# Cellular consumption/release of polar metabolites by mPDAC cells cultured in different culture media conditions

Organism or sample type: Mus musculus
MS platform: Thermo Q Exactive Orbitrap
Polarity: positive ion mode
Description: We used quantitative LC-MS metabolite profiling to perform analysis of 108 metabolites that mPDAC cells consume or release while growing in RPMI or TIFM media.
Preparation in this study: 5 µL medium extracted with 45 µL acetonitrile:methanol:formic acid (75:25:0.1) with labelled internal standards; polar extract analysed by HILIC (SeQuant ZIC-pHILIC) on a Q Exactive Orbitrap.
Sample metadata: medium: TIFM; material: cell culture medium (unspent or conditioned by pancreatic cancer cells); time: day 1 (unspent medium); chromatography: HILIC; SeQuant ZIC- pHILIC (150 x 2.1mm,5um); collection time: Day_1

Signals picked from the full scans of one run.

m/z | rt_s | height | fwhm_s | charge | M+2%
72.814 | 109 | 4.5e5 | 11 | - | -
75.719 | 109 | 4.1e5 | 9 | - | -
206.298 | 109 | 3.2e5 | 6 | - | -
206.427 | 109 | 3.0e5 | 6 | - | -
86.850 | 109 | 2.6e5 | 5 | - | -
91.855 | 111 | 9.3e5 | 15 | - | -
88.967 | 111 | 7.6e5 | 13 | - | -
643.634 | 111 | 7.4e5 | 13 | - | -
838.631 | 111 | 7.1e5 | 16 | - | -
760.647 | 111 | 6.2e5 | 20 | - | -
906.261 | 111 | 6.2e5 | 23 | - | -
727.631 | 111 | 5.9e5 | 21 | - | -
865.303 | 111 | 5.4e5 | 10 | - | -
630.568 | 111 | 5.4e5 | 7 | - | -
832.764 | 111 | 5.4e5 | 16 | - | -
70.925 | 111 | 5.1e5 | 7 | - | -
86.626 | 111 | 4.7e5 | 13 | - | -
684.204 | 111 | 4.1e5 | 7 | - | -
79.288 | 111 | 3.9e5 | 22 | - | -
586.860 | 111 | 3.8e5 | 13 | - | -
371.317 | 111 | 3.8e5 | 8 | - | -
769.704 | 111 | 3.8e5 | 9 | - | -
205.923 | 111 | 3.5e5 | 12 | - | -
766.642 | 111 | 3.4e5 | 7 | - | -
206.678 | 111 | 3.4e5 | 11 | - | -
72.813 | 111 | 2.8e5 | 7 | - | -
94.786 | 111 | 2.8e5 | 14 | - | -
758.222 | 112 | 9.2e5 | 9 | 1 | 40
834.602 | 112 | 9.0e5 | 14 | 1 | -
628.552 | 112 | 8.7e5 | 13 | 1 | -
854.740 | 112 | 8.7e5 | 12 | 1 | -
75.608 | 112 | 8.5e5 | 12 | - | -
458.422 | 112 | 8.4e5 | 12 | - | -
798.634 | 112 | 8.0e5 | 20 | - | -
91.745 | 112 | 7.9e5 | 15 | - | -
898.611 | 112 | 7.8e5 | 15 | - | -
621.311 | 112 | 7.7e5 | 13 | - | -
548.302 | 112 | 7.2e5 | 11 | - | -
752.635 | 112 | 6.9e5 | 16 | - | -
894.702 | 112 | 6.6e5 | 14 | - | -
